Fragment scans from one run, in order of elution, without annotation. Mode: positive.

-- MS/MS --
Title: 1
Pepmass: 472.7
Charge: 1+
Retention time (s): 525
mass          INTENSITY [%]
303.4         33
317.5         31
345.5         49
359.5         42
363.5         48
377.5         71
387.5         32
391.5         33
395.6         41
405.6         95
405.6         33
419.6         32
423.6         100
423.6         35
437.6         96
437.7         53
455.6         59
455.7         20
472.7         17
472.8         29

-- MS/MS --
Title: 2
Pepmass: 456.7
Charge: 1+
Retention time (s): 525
mass          INTENSITY [%]
303.4         40
331.4         44
345.5         35
349.5         41
363.5         60
377.5         44
381.5         38
391.5         62
391.6         56
405.6         33
409.6         100
409.6         50
423.6         71
423.6         77
441.6         53
441.6         33

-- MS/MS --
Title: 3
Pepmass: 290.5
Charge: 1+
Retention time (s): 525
mass          INTENSITY [%]
67.1          10
81.2          23
95.2          11
111.2         11
125.2         11
135.3         21
139.2         9
149.3         12
159.3         42
177.3         100
195.3         23
205.3         20
209.4         80
223.4         28
237.4         15
255.4         22

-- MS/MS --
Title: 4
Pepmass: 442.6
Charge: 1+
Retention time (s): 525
mass          INTENSITY [%]
273.4         28
287.4         37
315.4         35
329.5         33
333.5         38
347.5         60
351.5         33
361.5         31
365.5         51
375.5         66
375.6         29
379.6         37
393.5         100
407.6         98
407.6         43
425.6         89
442.7         29

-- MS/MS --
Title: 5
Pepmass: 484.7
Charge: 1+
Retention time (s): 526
mass          INTENSITY [%]
329.5         37
357.5         48
375.5         54
389.5         66
389.6         38
399.6         37
403.5         41
403.6         46
407.6         54
417.6         86
417.6         62
421.6         38
431.6         48
435.6         99
435.6         46
449.6         100
449.7         89
450.7         19
467.7         88
467.7         51
468.7         35
484.7         39

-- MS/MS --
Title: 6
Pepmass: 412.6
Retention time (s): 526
mass          INTENSITY [%]
257.4         30
275.4         39
299.4         31
303.4         38
317.5         64
317.5         47
335.5         43
345.5         45
345.5         58
349.5         46
359.5         32
363.5         87
377.5         82
377.6         100
395.6         95
395.6         42
412.7         14

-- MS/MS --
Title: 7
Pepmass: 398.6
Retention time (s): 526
mass          INTENSITY [%]
261.4         42
275.4         54
289.4         52
289.4         40
303.4         66
303.5         54
321.5         62
331.4         42
331.5         52
335.5         52
349.5         96
349.5         61
363.5         69
363.5         90
381.5         100
381.6         71

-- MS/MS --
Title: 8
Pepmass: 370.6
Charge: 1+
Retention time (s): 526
mass          INTENSITY [%]
205.3         14
215.3         12
233.3         24
251.4         14
261.4         14
275.4         10
279.4         9
293.4         15
307.5         11
321.5         16
335.5         12
335.5         100
336.5         19
353.5         16
353.5         19
370.6         10

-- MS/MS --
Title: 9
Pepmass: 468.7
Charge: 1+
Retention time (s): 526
mass          INTENSITY [%]
341.5         41
355.5         34
359.5         43
373.5         56
377.5         32
387.6         34
391.6         60
401.6         68
405.6         46
415.6         45
419.5         35
419.6         86
433.6         96
433.7         54
434.6         30
451.6         43
451.6         100
451.7         38
468.7         22
468.7         46

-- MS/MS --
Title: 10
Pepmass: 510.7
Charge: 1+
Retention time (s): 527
mass          INTENSITY [%]
383.5         41
397.6         41
401.6         49
415.6         26
415.6         52
419.6         26
433.6         26
433.6         35
443.6         65
443.6         29
447.6         27
457.6         31
457.7         43
461.6         45
461.6         89
461.7         33
462.6         32
475.6         30
475.7         100
475.7         82
475.8         19
476.7         43
476.7         30
479.7         20
493.7         31
493.7         90
493.7         48
494.7         37
510.7         31
510.7         30
510.8         21

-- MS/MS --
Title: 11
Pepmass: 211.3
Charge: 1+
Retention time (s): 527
mass          INTENSITY [%]
55.1          22
57.1          23
69.1          3
81.2          30
91.1          24
93.2          24
95.2          22
101.1         3
105.2         41
107.2         30
111.2         25
133.2         100
147.3         35
151.3         81
161.3         22
165.3         33
179.3         96
183.3         77
211.3         91

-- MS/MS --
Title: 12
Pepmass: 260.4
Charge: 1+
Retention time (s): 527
mass          INTENSITY [%]
55.1          3
57.1          4
81.2          4
93.2          3
101.1         2
105.2         3
107.2         5
111.2         3
111.2         7
123.2         3
133.2         3
147.3         11
151.3         5
165.3         15
175.3         4
183.3         58
193.3         5
211.3         100

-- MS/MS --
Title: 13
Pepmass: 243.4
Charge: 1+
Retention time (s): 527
mass          INTENSITY [%]
55.1          11
57.1          15
81.2          15
85.1          2
91.1          10
93.2          11
95.2          10
101.1         4
105.2         12
107.2         17
111.2         15
119.2         9
123.2         9
147.3         27
151.3         11
165.3         33
175.2         17
183.3         100
187.2         3
202.4         10
211.3         77

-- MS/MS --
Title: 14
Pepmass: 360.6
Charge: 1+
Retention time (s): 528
mass          INTENSITY [%]
81.2          12
95.2          33
123.2         20
140.2         60
155.3         17
158.3         100
172.3         57
173.5         8
190.3         65
311.4         9
311.5         10
324.6         45
325.6         11
342.6         94
343.6         20
360.6         16

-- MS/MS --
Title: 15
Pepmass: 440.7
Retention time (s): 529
mass          INTENSITY [%]
313.5         32
327.5         37
331.4         37
331.5         33
345.5         35
345.5         49
363.5         42
363.5         32
373.5         51
387.6         32
391.5         55
391.6         67
405.6         49
405.6         100
423.6         55
423.6         88
440.7         27

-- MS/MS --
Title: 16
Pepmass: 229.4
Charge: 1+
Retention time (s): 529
mass          INTENSITY [%]
67.1          4
81.2          6
91.1          5
93.2          5
105.2         10
107.2         8
109.2         13
119.2         7
123.2         5
133.2         50
151.3         73
161.3         12
179.3         100
183.3         5
197.3         4
211.3         23

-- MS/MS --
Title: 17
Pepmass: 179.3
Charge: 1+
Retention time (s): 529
mass          INTENSITY [%]
55.1          3
67.1          9
79.1          9
81.2          18
91.1          19
93.2          9
95.2          6
105.2         44
107.2         8
109.2         8
119.2         10
123.2         10
133.2         95
143.2         6
151.3         100
161.3         17
179.3         45

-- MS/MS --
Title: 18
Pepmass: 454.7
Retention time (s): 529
mass          INTENSITY [%]
299.4         37
327.4         38
341.5         32
345.5         42
359.5         72
359.5         33
377.5         55
387.5         58
387.6         50
391.6         40
401.6         38
405.6         91
405.6         46
419.6         100
419.6         75
437.6         97
437.7         64
454.7         44
454.7         20

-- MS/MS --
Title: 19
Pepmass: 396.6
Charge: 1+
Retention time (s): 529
mass          INTENSITY [%]
241.4         27
259.4         26
273.4         27
287.4         36
301.4         48
315.5         25
319.4         30
319.5         43
329.5         37
333.5         39
347.5         64
361.5         77
379.5         35
379.6         100
396.6         27
396.6         33
396.7         17

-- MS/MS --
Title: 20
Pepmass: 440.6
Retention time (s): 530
mass          INTENSITY [%]
303.4         31
327.5         31
331.4         31
345.5         36
345.5         43
363.5         42
363.5         34
373.5         31
373.5         45
377.5         41
391.5         66
391.6         59
405.6         54
405.6         100
423.6         79
423.6         72
440.7         23

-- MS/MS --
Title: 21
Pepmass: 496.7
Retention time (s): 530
mass          INTENSITY [%]
341.5         33
369.5         49
369.5         33
387.5         41
401.6         62
401.6         37
411.6         33
419.6         38
429.6         60
429.6         51
433.6         41
443.6         55
447.6         91
447.6         48
461.6         75
461.7         98
461.7         34
462.6         33
462.7         27
479.7         100
479.7         74
480.7         41
480.7         18
496.7         36
496.8         18
496.8         52

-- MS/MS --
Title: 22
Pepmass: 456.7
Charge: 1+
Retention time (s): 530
mass          INTENSITY [%]
329.5         49
343.5         36
347.5         46
361.5         63
375.5         34
379.6         40
389.5         74
393.6         35
403.6         35
407.5         46
407.6         92
421.6         36
421.6         100
421.6         43
439.6         31
439.6         86
439.7         23
456.7         25
456.8         35

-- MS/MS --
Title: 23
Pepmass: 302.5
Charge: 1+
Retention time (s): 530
mass          INTENSITY [%]
95.2          8
107.2         8
109.2         8
109.2         9
137.2         16
145.2         8
147.3         32
171.3         27
189.3         54
197.4         10
207.3         100
217.3         22
235.4         32
253.4         59
285.5         23
302.6         8

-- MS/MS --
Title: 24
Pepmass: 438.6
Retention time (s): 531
mass          INTENSITY [%]
283.4         27
301.4         28
315.5         28
329.5         30
343.5         50
357.5         28
361.5         48
371.5         41
375.6         39
389.5         60
403.6         87
403.6         29
407.6         28
421.6         31
421.6         100
438.6         48

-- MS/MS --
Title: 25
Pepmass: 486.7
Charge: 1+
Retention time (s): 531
mass          INTENSITY [%]
343.5         35
343.5         40
361.5         47
375.5         46
379.5         42
389.5         35
393.5         56
403.6         44
407.5         35
407.6         45
421.6         65
421.6         70
435.6         42
439.6         100
439.6         45
453.6         67
453.7         62
471.7         38
471.7         24

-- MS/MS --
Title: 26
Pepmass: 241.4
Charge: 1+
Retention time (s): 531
mass          INTENSITY [%]
55.1          22
67.1          31
83.1          54
93.2          36
99.1          48
109.2         31
111.2         99
111.2         40
121.2         36
132.1         7
135.3         45
141.2         35
145.2         35
153.3         85
160.1         5
163.3         80
181.3         100
191.3         73
227.4         45

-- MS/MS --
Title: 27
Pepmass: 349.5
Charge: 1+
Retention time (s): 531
mass          INTENSITY [%]
187.3         31
201.3         40
215.3         37
229.3         49
243.4         38
257.4         33
271.4         52
289.4         56
303.5         31
317.5         59
331.5         50
331.5         47
333.5         54
349.5         33
349.5         100
349.5         49

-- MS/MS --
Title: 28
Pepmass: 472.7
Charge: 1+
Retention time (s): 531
mass          INTENSITY [%]
107.2         54
155.2         30
171.3         77
197.3         76
211.3         58
241.3         19
247.3         100
345.5         37
363.5         31
377.5         43
395.6         32
405.6         52
405.6         31
419.6         66
423.6         81
437.6         83
437.7         36
455.6         43
455.7         15

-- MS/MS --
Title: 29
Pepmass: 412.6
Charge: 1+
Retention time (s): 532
mass          INTENSITY [%]
259.4         41
287.4         35
301.4         41
305.4         35
319.5         67
333.5         36
337.5         36
337.5         37
347.5         82
351.5         33
361.5         28
365.5         50
365.5         100
379.6         100
397.5         33
397.6         72

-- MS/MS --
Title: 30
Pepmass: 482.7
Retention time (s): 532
mass          INTENSITY [%]
369.5         36
387.5         41
387.6         49
397.6         37
405.6         40
405.6         41
415.6         37
415.6         58
419.6         40
429.6         42
433.6         58
433.6         72
447.6         46
447.6         100
447.7         38
448.6         34
465.6         57
465.7         82
466.7         28
482.7         21
482.7         26

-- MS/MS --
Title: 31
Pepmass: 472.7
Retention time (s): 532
mass          INTENSITY [%]
107.2         56
155.2         29
171.2         84
173.3         29
197.3         75
211.3         56
221.3         24
241.3         22
247.3         100
248.3         25
265.4         29
365.5         24
401.5         25
419.6         52
420.6         26
423.6         27
437.6         36
437.7         13

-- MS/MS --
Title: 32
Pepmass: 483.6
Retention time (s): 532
mass          INTENSITY [%]
329.5         32
357.5         40
371.5         31
375.5         32
385.5         31
389.5         52
403.5         30
407.6         39
417.6         54
417.6         30
421.6         34
431.6         31
435.6         86
449.6         100
449.7         45
466.7         29
467.6         34
467.7         63
467.7         30
483.6         99
483.7         18
483.7         21

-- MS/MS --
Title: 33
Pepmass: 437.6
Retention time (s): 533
mass          INTENSITY [%]
171.2         33
197.3         41
283.4         33
343.5         40
359.5         31
361.5         35
371.5         39
375.6         39
389.5         64
403.6         100
420.6         35
421.6         36
421.6         97
421.6         31
437.6         83
437.6         32

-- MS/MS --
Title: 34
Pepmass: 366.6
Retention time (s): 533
mass          INTENSITY [%]
215.3         35
229.3         35
243.4         32
257.4         33
261.4         29
271.4         52
275.4         39
289.4         78
303.5         40
307.5         35
317.5         65
331.5         73
335.5         42
349.5         100
349.5         30
366.6         34

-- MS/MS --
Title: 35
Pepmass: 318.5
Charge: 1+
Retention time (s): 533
mass          INTENSITY [%]
95.1          4
115.2         3
135.2         2
149.2         4
163.3         8
173.3         8
177.3         25
191.3         31
195.3         13
205.3         5
209.3         25
219.3         24
223.4         5
237.3         15
251.4         100
252.4         10
269.4         7
283.4         12

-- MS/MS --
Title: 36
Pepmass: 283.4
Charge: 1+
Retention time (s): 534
mass          INTENSITY [%]
95.1          22
115.2         9
135.2         20
145.2         15
149.2         38
167.2         19
173.3         20
177.3         75
179.3         18
182.2         10
191.3         56
201.3         15
205.3         20
209.3         46
219.3         50
223.4         53
233.3         17
251.4         100

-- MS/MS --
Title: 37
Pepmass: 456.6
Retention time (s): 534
mass          INTENSITY [%]
329.5         49
343.5         40
347.5         35
361.5         58
375.5         34
379.5         34
379.6         44
389.5         84
393.6         32
403.6         34
407.5         51
407.6         96
421.6         35
421.6         100
439.6         42
439.6         77
456.7         28

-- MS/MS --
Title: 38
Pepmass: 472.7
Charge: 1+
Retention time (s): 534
mass          INTENSITY [%]
107.2         46
155.2         23
171.2         69
173.3         25
197.3         76
211.3         54
221.3         23
241.3         18
247.3         100
265.4         28
365.5         23
401.5         24
405.6         25
419.6         53
423.6         36
437.6         39
455.6         23

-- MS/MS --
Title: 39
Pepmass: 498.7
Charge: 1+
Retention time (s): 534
mass          INTENSITY [%]
173.5         38
371.5         35
385.5         36
389.5         39
403.6         46
413.6         32
417.6         42
417.6         33
421.6         35
431.6         68
431.6         36
445.6         37
445.7         29
449.6         36
449.6         86
449.7         19
463.6         35
463.7         100
463.7         58
464.7         47
464.7         18
481.6         36
481.7         62
481.7         24
482.7         18
482.7         34
498.7         18

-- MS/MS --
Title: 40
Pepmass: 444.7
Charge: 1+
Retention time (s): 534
mass          INTENSITY [%]
259.4         30
277.4         38
291.4         38
305.4         38
319.4         48
337.5         47
347.5         32
351.5         54
365.5         48
369.5         35
379.5         84
379.6         37
397.5         100
411.6         58
411.6         31
429.6         44

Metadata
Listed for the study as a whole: Synechococcus, environmental samples
Acquired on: Orbitrap ID-X
Sample: method: Orbitrap ID-X, positive mode, MS2; extract: PPL solid-phase extraction
Dataset: DOM Interlab-LCMS 2021 - lab13
Keywords: DOM, Interlab study
MassIVE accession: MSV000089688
